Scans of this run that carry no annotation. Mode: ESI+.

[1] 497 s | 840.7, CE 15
<pre>
1. 837.9 100
2. 802.2 92
3. 86.1 70
4. 136.1 69
5. 826.4 60
6. 129.1 58
7. 120.1 56
8. 840.5 55
9. 778.4 54
10. 730.5 53
11. 124.1 52
12. 830.4 51
13. 70.1 50
14. 158.2 49
15. 829.7 48
16. 828.1 47
17. 731.0 47
18. 827.9 45
19. 836.9 45
20. 830.3 43
21. 717.4 40
22. 773.5 38
23. 800.8 36
24. 832.0 36
25. 773.0 35
26. 795.8 35
27. 821.1 35
28. 84.1 34
29. 802.8 33
30. 838.1 33
31. 803.5 33
32. 702.2 31
33. 110.1 31
34. 749.0 31
35. 100.5 30
36. 835.8 30
</pre>

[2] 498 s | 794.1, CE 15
<pre>
1. 129.1 100
2. 86.1 80
3. 120.1 73
4. 767.3 71
5. 791.2 67
6. 84.1 61
7. 136.1 57
8. 790.7 51
9. 84.0 50
10. 713.2 47
11. 763.2 45
12. 72.1 43
13. 159.1 42
14. 790.9 42
15. 110.1 39
16. 757.9 38
17. 783.8 37
18. 753.7 37
19. 711.2 37
20. 765.6 36
21. 768.9 34
22. 681.9 33
23. 768.8 32
24. 794.1 31
25. 740.3 31
26. 757.7 30
27. 677.4 29
28. 743.4 29
29. 780.5 29
30. 593.7 28
31. 776.1 28
32. 726.6 27
33. 653.6 27
34. 787.6 26
35. 782.7 26
36. 130.1 26
</pre>

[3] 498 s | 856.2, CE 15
<pre>
1. 832.4 100
2. 129.1 76
3. 785.2 62
4. 755.8 62
5. 808.8 62
6. 136.1 61
7. 120.1 60
8. 810.1 59
9. 86.1 59
10. 854.6 58
11. 810.9 54
12. 839.5 53
13. 846.5 53
14. 110.1 50
15. 637.8 46
16. 802.7 45
17. 754.3 44
18. 814.6 43
19. 814.9 42
20. 789.7 40
21. 691.4 39
22. 716.7 39
23. 70.1 38
24. 850.8 37
25. 797.2 36
26. 818.6 35
27. 777.6 35
28. 842.4 33
29. 843.8 33
30. 787.2 32
31. 796.6 31
32. 718.4 31
33. 847.6 30
34. 793.0 30
35. 852.3 29
36. 854.2 28
</pre>

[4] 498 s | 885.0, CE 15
<pre>
1. 841.3 100
2. 882.1 84
3. 881.1 54
4. 876.7 52
5. 732.8 47
6. 846.5 47
7. 877.1 46
8. 807.7 46
9. 870.7 45
10. 769.5 44
11. 884.6 43
12. 837.8 43
13. 831.6 42
14. 664.8 41
15. 120.1 40
16. 136.1 40
17. 850.2 39
18. 882.0 39
19. 824.9 37
20. 847.9 36
21. 870.7 36
22. 822.2 35
23. 840.3 35
24. 782.8 34
25. 811.3 34
26. 877.9 34
27. 721.3 33
28. 851.1 33
29. 845.4 33
30. 622.3 32
31. 84.1 32
32. 786.2 32
33. 857.8 32
34. 837.7 31
35. 881.7 30
36. 864.7 30
</pre>

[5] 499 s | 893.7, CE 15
<pre>
1. 893.9 100
2. 853.1 100
3. 129.1 82
4. 894.0 80
5. 854.3 76
6. 893.5 63
7. 824.6 62
8. 870.8 62
9. 120.1 61
10. 844.8 61
11. 853.5 61
12. 863.4 59
13. 893.7 58
14. 84.1 57
15. 855.9 56
16. 893.3 55
17. 888.0 55
18. 812.5 52
19. 851.0 51
20. 870.6 50
21. 888.2 50
22. 851.1 50
23. 798.7 50
24. 86.1 50
25. 845.5 49
26. 893.8 47
27. 864.8 46
28. 878.5 46
29. 877.9 46
30. 870.8 44
31. 819.1 42
32. 733.8 42
33. 860.4 41
34. 893.9 41
35. 814.8 41
36. 893.7 39
</pre>

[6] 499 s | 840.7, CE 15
<pre>
1. 129.1 100
2. 84.1 93
3. 86.1 92
4. 820.2 92
5. 136.1 84
6. 841.1 81
7. 747.7 78
8. 717.4 76
9. 830.1 71
10. 796.8 67
11. 110.1 62
12. 719.1 61
13. 120.1 54
14. 70.1 54
15. 816.7 51
16. 840.4 50
17. 803.3 50
18. 827.1 49
19. 831.5 49
20. 831.2 47
21. 833.7 47
22. 820.5 47
23. 799.5 45
24. 790.6 44
25. 788.0 44
26. 802.0 43
27. 822.6 42
28. 816.6 42
29. 825.0 40
30. 813.3 38
31. 838.1 37
32. 840.5 36
33. 779.1 36
34. 830.7 36
35. 831.2 36
36. 801.2 35
</pre>

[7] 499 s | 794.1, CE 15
<pre>
1. 84.1 100
2. 642.0 89
3. 110.1 87
4. 120.1 73
5. 759.2 73
6. 773.3 72
7. 788.3 72
8. 129.1 68
9. 774.5 66
10. 86.1 66
11. 129.1 64
12. 693.3 61
13. 573.2 60
14. 136.1 57
15. 787.9 56
16. 674.7 56
17. 70.1 54
18. 342.1 51
19. 692.4 47
20. 785.9 47
21. 787.3 46
22. 723.3 46
23. 699.1 45
24. 788.0 45
25. 497.2 44
26. 784.7 44
27. 760.2 44
28. 735.8 43
29. 744.3 43
30. 722.1 41
31. 718.5 41
32. 72.1 40
33. 672.8 40
34. 167.1 39
35. 103.1 38
36. 568.7 38
</pre>

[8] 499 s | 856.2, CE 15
<pre>
1. 852.1 100
2. 817.1 74
3. 709.3 62
4. 136.1 59
5. 816.0 50
6. 839.4 50
7. 86.1 49
8. 847.5 48
9. 840.6 46
10. 855.9 45
11. 120.1 43
12. 735.5 43
13. 749.7 42
14. 775.0 41
15. 842.2 39
16. 853.7 38
17. 811.5 37
18. 746.2 37
19. 849.4 36
20. 792.1 36
21. 826.3 36
22. 684.9 36
23. 839.1 36
24. 816.7 35
25. 827.3 34
26. 853.6 34
27. 84.1 33
28. 856.6 33
29. 679.9 31
30. 756.0 31
31. 789.0 31
32. 828.5 31
33. 820.1 31
34. 797.0 30
35. 848.4 30
36. 835.8 29
</pre>

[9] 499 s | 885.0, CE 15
<pre>
1. 830.9 100
2. 884.8 93
3. 836.6 87
4. 832.4 58
5. 877.1 56
6. 885.3 55
7. 129.1 55
8. 751.8 49
9. 838.1 48
10. 841.5 47
11. 824.9 46
12. 842.6 45
13. 871.5 43
14. 806.9 41
15. 731.2 40
16. 863.1 40
17. 696.5 40
18. 746.8 39
19. 649.0 39
20. 120.1 39
21. 885.0 38
22. 780.0 38
23. 854.6 35
24. 880.7 35
25. 831.9 35
26. 802.9 34
27. 820.3 33
28. 725.1 33
29. 880.5 32
30. 725.5 32
31. 869.8 32
32. 872.8 31
33. 838.7 31
34. 853.2 31
35. 869.3 31
36. 860.2 31
</pre>

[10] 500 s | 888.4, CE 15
<pre>
1. 196.1 100
2. 121.1 98
3. 95.1 96
4. 860.1 93
5. 117.4 93
6. 98.5 92
7. 61.4 91
8. 51.3 86
9. 99.4 86
10. 81.6 84
11. 74.1 83
12. 50.5 82
13. 880.6 82
14. 833.4 80
15. 149.9 76
16. 78.2 75
17. 52.5 74
18. 821.5 72
19. 67.5 72
20. 81.8 71
21. 79.7 70
22. 813.2 68
23. 175.1 67
24. 60.9 66
25. 114.4 65
26. 734.0 64
27. 159.6 62
28. 54.6 61
29. 794.2 61
30. 67.0 60
31. 76.6 60
32. 86.9 60
33. 789.0 57
34. 793.8 55
35. 773.4 54
36. 854.0 53
</pre>

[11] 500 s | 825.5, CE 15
<pre>
1. 104.0 100
2. 785.6 87
3. 821.3 78
4. 806.4 64
5. 86.1 61
6. 761.4 58
7. 795.1 57
8. 120.1 49
9. 751.5 48
10. 685.6 47
11. 825.9 46
12. 806.0 46
13. 732.4 46
14. 774.2 46
15. 791.5 44
16. 825.4 43
17. 702.1 41
18. 673.9 41
19. 774.3 41
20. 84.1 39
21. 129.1 39
22. 778.0 37
23. 771.7 35
24. 656.0 35
25. 816.2 35
26. 816.3 34
27. 713.0 34
28. 812.4 33
29. 724.0 32
30. 821.3 31
31. 771.2 29
32. 771.1 29
33. 789.6 28
34. 800.7 28
35. 684.8 27
36. 714.8 26
</pre>

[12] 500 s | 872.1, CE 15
<pre>
1. 863.3 100
2. 824.8 83
3. 70.1 65
4. 804.2 62
5. 854.7 60
6. 153.4 60
7. 848.4 59
8. 808.1 55
9. 838.9 55
10. 129.1 55
11. 753.3 51
12. 746.4 51
13. 120.1 50
14. 787.4 50
15. 842.3 49
16. 84.1 49
17. 858.1 48
18. 136.1 47
19. 863.9 46
20. 870.6 46
21. 86.1 45
22. 756.4 45
23. 846.1 44
24. 864.9 44
25. 782.7 43
26. 872.2 42
27. 838.8 42
28. 727.7 42
29. 813.3 42
30. 730.2 41
31. 784.2 40
32. 801.3 40
33. 773.1 38
34. 825.5 36
35. 856.0 36
36. 866.1 36
</pre>

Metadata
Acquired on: Waters SYNAPT G2-S
